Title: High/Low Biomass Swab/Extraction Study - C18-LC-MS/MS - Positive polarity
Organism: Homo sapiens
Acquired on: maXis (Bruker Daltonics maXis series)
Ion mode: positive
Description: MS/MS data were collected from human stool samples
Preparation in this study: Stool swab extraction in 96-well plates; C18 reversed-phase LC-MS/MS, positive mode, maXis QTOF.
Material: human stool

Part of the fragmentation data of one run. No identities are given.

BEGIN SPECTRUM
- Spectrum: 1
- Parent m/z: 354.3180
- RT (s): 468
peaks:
117.076 = 29
127.091 = 42
131.092 = 31
132.089 = 42
193.201 = 29
313.293 = 53
331.302 = 100
331.363 = 29
332.306 = 39
354.321 = 76
END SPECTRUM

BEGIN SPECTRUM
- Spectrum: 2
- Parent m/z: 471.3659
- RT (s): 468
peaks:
129.098 = 12
185.086 = 16
191.062 = 12
241.143 = 12
254.105 = 22
297.132 = 16
337.111 = 15
429.253 = 13
469.372 = 15
471.364 = 100
END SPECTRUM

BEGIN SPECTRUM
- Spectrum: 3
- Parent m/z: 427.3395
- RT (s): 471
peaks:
195.073 = 25
265.191 = 30
276.836 = 25
280.703 = 30
301.211 = 22
394.353 = 27
407.253 = 26
409.298 = 21
425.290 = 23
427.339 = 100
END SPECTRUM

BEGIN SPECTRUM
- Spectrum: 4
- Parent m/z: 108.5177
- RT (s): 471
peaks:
107.967 = 100
108.041 = 92
108.080 = 88
END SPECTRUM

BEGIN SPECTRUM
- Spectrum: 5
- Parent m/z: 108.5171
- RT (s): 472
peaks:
107.961 = 40
108.081 = 100
END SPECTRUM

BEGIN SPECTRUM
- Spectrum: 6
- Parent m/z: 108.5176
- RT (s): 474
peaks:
98.511 = 100
END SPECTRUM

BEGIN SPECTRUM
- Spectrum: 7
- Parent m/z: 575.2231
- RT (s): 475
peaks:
161.020 = 18
213.111 = 22
261.110 = 42
326.003 = 17
337.104 = 100
338.105 = 41
365.129 = 38
378.893 = 17
573.397 = 31
573.435 = 34
END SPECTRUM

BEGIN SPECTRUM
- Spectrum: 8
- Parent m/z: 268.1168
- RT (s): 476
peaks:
105.037 = 30
121.063 = 28
172.096 = 54
186.114 = 100
187.112 = 24
203.130 = 26
212.140 = 34
217.229 = 25
226.064 = 30
268.116 = 50
END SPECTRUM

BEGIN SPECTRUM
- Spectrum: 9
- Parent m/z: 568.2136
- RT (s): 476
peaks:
135.043 = 22
172.095 = 45
235.130 = 18
252.135 = 20
254.097 = 41
255.112 = 19
331.312 = 20
337.104 = 100
338.108 = 52
339.326 = 18
END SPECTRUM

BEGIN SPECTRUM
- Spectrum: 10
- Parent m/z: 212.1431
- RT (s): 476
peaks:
120.085 = 24
129.044 = 29
130.085 = 63
145.000 = 43
149.061 = 46
149.084 = 12
164.191 = 32
168.092 = 24
212.144 = 100
END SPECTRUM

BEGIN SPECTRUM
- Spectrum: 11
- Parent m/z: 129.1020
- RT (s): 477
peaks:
85.037 = 47
129.101 = 100
END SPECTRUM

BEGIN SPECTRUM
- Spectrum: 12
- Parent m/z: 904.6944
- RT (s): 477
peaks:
115.115 = 41
173.153 = 55
231.191 = 44
239.079 = 35
241.075 = 38
252.127 = 34
326.279 = 41
337.124 = 36
498.843 = 45
904.682 = 100
END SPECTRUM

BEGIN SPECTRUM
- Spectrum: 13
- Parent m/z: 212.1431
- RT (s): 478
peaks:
92.049 = 39
105.037 = 45
111.088 = 47
120.076 = 39
140.077 = 37
149.057 = 52
151.103 = 36
170.094 = 68
170.113 = 40
212.144 = 100
END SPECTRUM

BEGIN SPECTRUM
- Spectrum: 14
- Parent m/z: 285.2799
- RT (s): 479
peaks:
129.096 = 100
177.065 = 91
215.089 = 69
228.203 = 75
230.856 = 88
239.145 = 79
244.193 = 75
267.264 = 82
283.099 = 79
283.230 = 93
END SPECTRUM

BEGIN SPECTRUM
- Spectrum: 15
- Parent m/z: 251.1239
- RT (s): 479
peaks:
85.099 = 40
123.115 = 38
134.833 = 52
158.096 = 38
197.139 = 48
217.085 = 33
227.099 = 38
229.900 = 35
249.064 = 45
251.127 = 100
END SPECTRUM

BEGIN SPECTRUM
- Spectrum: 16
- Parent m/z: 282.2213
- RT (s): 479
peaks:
125.099 = 15
132.042 = 19
186.113 = 27
211.193 = 15
215.065 = 14
247.240 = 23
249.083 = 18
260.161 = 14
263.145 = 15
282.221 = 100
END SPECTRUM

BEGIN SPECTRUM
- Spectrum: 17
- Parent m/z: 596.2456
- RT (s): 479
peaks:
101.057 = 25
172.092 = 32
180.086 = 24
186.128 = 27
245.033 = 24
283.151 = 29
292.047 = 24
326.315 = 24
337.105 = 46
365.129 = 100
END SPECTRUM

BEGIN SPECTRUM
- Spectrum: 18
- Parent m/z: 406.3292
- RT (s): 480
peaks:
89.062 = 17
124.081 = 23
174.081 = 17
223.040 = 20
261.108 = 17
291.243 = 17
326.150 = 16
357.226 = 16
360.413 = 16
406.325 = 100
END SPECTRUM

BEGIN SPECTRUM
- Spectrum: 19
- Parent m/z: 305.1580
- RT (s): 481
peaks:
109.069 = 48
137.058 = 38
171.139 = 53
246.133 = 52
248.140 = 54
258.129 = 55
276.155 = 39
287.031 = 40
293.037 = 42
305.158 = 100
END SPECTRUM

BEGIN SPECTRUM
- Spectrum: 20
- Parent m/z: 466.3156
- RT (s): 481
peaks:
152.119 = 46
184.213 = 52
233.098 = 42
244.110 = 42
251.051 = 43
251.162 = 45
254.101 = 100
424.255 = 47
447.405 = 58
466.319 = 77
END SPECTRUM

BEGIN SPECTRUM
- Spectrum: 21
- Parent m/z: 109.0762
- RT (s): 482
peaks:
108.062 = 45
108.079 = 49
109.076 = 100
109.104 = 56
END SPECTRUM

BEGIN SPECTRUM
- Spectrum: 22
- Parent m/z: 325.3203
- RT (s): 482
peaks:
113.132 = 80
141.103 = 74
147.975 = 100
168.141 = 64
263.013 = 59
283.321 = 79
285.289 = 68
286.297 = 79
320.228 = 62
325.320 = 76
END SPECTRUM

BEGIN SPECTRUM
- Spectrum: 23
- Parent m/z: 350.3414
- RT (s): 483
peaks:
109.098 = 33
124.101 = 33
151.099 = 36
224.080 = 33
227.093 = 35
308.239 = 35
318.672 = 44
331.298 = 33
343.325 = 38
350.342 = 100
END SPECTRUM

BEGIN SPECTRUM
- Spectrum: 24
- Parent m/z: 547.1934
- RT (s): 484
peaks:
161.027 = 26
222.147 = 28
233.076 = 49
239.005 = 37
249.149 = 29
253.964 = 26
285.070 = 31
315.115 = 26
315.242 = 30
337.107 = 100
END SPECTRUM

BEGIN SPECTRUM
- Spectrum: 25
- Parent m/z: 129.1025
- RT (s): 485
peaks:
88.053 = 20
129.102 = 100
END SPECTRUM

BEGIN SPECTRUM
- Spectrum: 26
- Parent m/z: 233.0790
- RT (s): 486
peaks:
87.040 = 21
88.044 = 31
158.086 = 41
170.015 = 36
172.098 = 47
173.098 = 26
177.054 = 20
190.101 = 30
207.110 = 32
233.079 = 100
END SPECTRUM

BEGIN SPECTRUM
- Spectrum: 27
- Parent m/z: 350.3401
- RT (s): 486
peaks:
109.104 = 29
111.119 = 27
218.058 = 35
242.132 = 26
247.160 = 28
281.886 = 26
283.146 = 26
313.211 = 32
316.110 = 31
350.340 = 100
END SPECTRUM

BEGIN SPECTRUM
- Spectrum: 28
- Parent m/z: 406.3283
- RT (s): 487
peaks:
87.047 = 38
242.073 = 41
252.875 = 42
265.120 = 39
281.123 = 34
337.101 = 93
360.329 = 33
362.378 = 35
365.139 = 35
406.324 = 100
END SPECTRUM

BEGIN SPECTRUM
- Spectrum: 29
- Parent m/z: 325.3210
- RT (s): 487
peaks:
84.086 = 64
85.064 = 93
101.071 = 100
126.966 = 64
162.028 = 72
207.156 = 81
229.213 = 71
249.259 = 76
279.917 = 72
304.182 = 68
END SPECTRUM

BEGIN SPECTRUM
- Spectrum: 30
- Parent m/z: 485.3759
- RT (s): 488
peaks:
81.031 = 45
170.095 = 33
173.080 = 36
254.098 = 65
337.109 = 32
366.142 = 35
400.143 = 34
464.200 = 32
483.357 = 32
485.383 = 100
END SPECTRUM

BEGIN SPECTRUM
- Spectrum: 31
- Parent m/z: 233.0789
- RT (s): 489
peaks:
87.047 = 10
133.985 = 10
150.066 = 11
152.937 = 11
158.082 = 15
172.099 = 33
174.099 = 19
190.779 = 13
192.122 = 12
233.078 = 100
END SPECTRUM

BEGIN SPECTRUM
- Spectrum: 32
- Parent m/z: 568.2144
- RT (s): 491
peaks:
172.095 = 14
193.787 = 10
252.124 = 11
254.100 = 20
255.094 = 11
261.107 = 11
337.103 = 100
338.108 = 22
421.364 = 10
561.261 = 11
END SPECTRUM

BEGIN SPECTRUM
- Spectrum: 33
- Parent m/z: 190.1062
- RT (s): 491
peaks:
97.113 = 46
108.907 = 45
118.063 = 45
121.074 = 45
130.082 = 96
131.091 = 54
146.077 = 50
148.951 = 56
149.934 = 47
190.105 = 100
END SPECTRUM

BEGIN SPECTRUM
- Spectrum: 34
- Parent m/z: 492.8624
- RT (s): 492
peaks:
115.109 = 66
131.066 = 66
163.914 = 64
173.154 = 71
214.152 = 69
241.912 = 68
254.103 = 95
261.108 = 100
263.016 = 75
337.105 = 68
END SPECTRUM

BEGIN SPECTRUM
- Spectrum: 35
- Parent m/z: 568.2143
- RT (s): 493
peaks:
153.053 = 11
210.110 = 12
254.099 = 22
272.125 = 11
335.174 = 13
337.107 = 100
338.114 = 11
505.370 = 11
522.333 = 11
565.730 = 11
END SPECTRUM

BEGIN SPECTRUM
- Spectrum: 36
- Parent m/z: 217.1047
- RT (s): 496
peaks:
80.947 = 22
97.068 = 30
122.056 = 27
135.119 = 30
158.082 = 28
172.090 = 28
174.065 = 32
176.120 = 31
215.104 = 30
217.108 = 100
END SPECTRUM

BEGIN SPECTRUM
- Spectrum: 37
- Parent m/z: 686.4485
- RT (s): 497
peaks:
117.089 = 53
164.102 = 34
233.921 = 35
261.114 = 32
337.701 = 34
389.263 = 56
654.337 = 36
683.965 = 34
684.011 = 33
686.447 = 100
END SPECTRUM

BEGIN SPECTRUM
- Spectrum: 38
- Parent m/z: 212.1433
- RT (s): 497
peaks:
120.079 = 18
130.086 = 57
149.060 = 20
153.099 = 22
168.135 = 27
170.088 = 29
193.126 = 23
196.080 = 14
208.159 = 9
212.141 = 100
END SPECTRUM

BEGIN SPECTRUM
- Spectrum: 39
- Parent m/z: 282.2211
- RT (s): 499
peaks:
186.109 = 47
200.129 = 34
204.123 = 22
220.177 = 22
224.068 = 23
240.085 = 27
242.181 = 22
256.750 = 22
265.133 = 23
282.223 = 100
END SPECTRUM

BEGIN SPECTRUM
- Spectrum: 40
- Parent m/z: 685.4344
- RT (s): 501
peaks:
175.132 = 25
273.190 = 28
319.219 = 24
338.104 = 33
353.292 = 33
360.322 = 25
365.133 = 36
479.253 = 26
564.257 = 38
685.432 = 100
END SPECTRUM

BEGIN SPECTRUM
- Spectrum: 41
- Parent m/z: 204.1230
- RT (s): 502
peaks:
101.061 = 59
101.077 = 66
130.090 = 68
145.096 = 62
149.026 = 72
162.905 = 58
177.103 = 62
186.102 = 74
188.096 = 58
188.119 = 100
END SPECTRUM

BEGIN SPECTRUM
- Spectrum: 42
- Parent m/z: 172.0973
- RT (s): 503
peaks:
87.045 = 40
145.101 = 25
155.105 = 23
172.095 = 100
END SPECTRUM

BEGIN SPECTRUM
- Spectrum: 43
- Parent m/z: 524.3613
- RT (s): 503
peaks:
99.082 = 17
115.111 = 39
173.157 = 18
214.153 = 18
217.106 = 17
268.977 = 19
301.218 = 21
337.110 = 16
395.298 = 21
524.362 = 100
END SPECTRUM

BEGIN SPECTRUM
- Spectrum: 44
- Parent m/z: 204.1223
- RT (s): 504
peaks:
101.056 = 81
130.088 = 100
161.971 = 39
162.109 = 43
162.904 = 52
163.049 = 49
164.079 = 44
176.111 = 58
185.112 = 57
204.123 = 86
END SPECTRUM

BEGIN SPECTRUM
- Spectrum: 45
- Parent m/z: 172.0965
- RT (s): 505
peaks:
87.049 = 14
111.094 = 31
114.104 = 3
141.072 = 22
153.131 = 36
155.108 = 23
172.100 = 100
END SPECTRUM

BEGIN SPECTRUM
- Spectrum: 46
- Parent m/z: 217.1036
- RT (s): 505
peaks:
112.075 = 25
120.986 = 22
153.060 = 17
158.081 = 18
160.110 = 24
172.108 = 16
175.110 = 24
193.933 = 17
207.036 = 22
217.100 = 100
END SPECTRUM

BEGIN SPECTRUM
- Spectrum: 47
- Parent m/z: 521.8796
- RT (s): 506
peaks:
81.030 = 39
115.111 = 51
124.087 = 47
173.155 = 100
214.154 = 38
232.203 = 43
233.176 = 39
243.173 = 41
337.114 = 54
478.160 = 41
END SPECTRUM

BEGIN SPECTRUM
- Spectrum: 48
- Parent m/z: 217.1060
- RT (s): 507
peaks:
80.946 = 25
90.977 = 34
120.055 = 33
158.086 = 15
160.088 = 28
182.128 = 22
183.098 = 29
202.091 = 25
215.083 = 26
217.104 = 100
END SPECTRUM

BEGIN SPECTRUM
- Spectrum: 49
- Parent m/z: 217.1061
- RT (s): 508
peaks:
80.948 = 23
82.947 = 15
90.973 = 21
134.100 = 27
142.059 = 15
149.038 = 19
158.081 = 19
175.066 = 18
183.100 = 17
217.103 = 100
END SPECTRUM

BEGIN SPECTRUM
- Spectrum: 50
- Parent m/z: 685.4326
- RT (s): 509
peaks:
256.101 = 16
333.189 = 15
351.146 = 15
353.284 = 15
383.212 = 15
395.179 = 18
427.294 = 16
486.474 = 15
610.731 = 15
685.437 = 100
END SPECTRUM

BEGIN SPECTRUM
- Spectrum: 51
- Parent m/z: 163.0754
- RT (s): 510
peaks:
105.030 = 66
122.074 = 49
123.095 = 84
146.077 = 59
148.086 = 100
154.920 = 76
END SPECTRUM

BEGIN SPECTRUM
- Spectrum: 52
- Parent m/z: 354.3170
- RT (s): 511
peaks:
97.102 = 24
111.075 = 30
115.060 = 27
135.080 = 26
149.135 = 25
232.755 = 24
310.342 = 29
314.984 = 30
331.303 = 56
354.320 = 100
END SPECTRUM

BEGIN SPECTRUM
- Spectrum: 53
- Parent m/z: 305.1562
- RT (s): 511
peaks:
135.029 = 14
138.913 = 17
151.089 = 16
186.107 = 19
195.098 = 22
200.129 = 21
247.070 = 17
285.806 = 13
286.159 = 18
305.161 = 100
END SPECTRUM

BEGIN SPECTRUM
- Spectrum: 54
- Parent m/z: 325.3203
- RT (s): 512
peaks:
117.095 = 57
130.085 = 46
184.189 = 44
230.220 = 48
241.131 = 47
283.140 = 43
285.281 = 100
303.298 = 50
309.174 = 46
325.324 = 74
END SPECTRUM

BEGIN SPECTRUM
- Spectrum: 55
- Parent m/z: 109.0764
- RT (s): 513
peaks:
108.075 = 12
109.077 = 100
109.141 = 15
END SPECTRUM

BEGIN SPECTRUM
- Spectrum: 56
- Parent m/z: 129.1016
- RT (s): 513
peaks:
86.910 = 36
108.076 = 56
125.097 = 23
129.104 = 100
END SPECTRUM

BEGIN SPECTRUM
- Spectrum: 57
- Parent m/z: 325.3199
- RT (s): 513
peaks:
87.049 = 56
94.077 = 38
141.167 = 39
159.141 = 41
201.182 = 40
221.220 = 38
225.075 = 54
267.127 = 42
267.269 = 73
285.278 = 100
END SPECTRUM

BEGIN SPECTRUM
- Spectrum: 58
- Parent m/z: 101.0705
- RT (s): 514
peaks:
88.027 = 36
99.528 = 35
101.071 = 100
END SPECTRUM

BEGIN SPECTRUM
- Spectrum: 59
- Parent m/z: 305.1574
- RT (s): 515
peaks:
90.977 = 19
107.076 = 21
189.059 = 19
192.080 = 27
236.914 = 20
262.871 = 20
276.178 = 24
289.133 = 22
303.316 = 26
305.157 = 100
END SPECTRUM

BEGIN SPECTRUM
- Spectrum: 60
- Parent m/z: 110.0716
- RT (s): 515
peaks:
90.016 = 5
92.044 = 12
97.963 = 12
98.012 = 47
110.071 = 100
END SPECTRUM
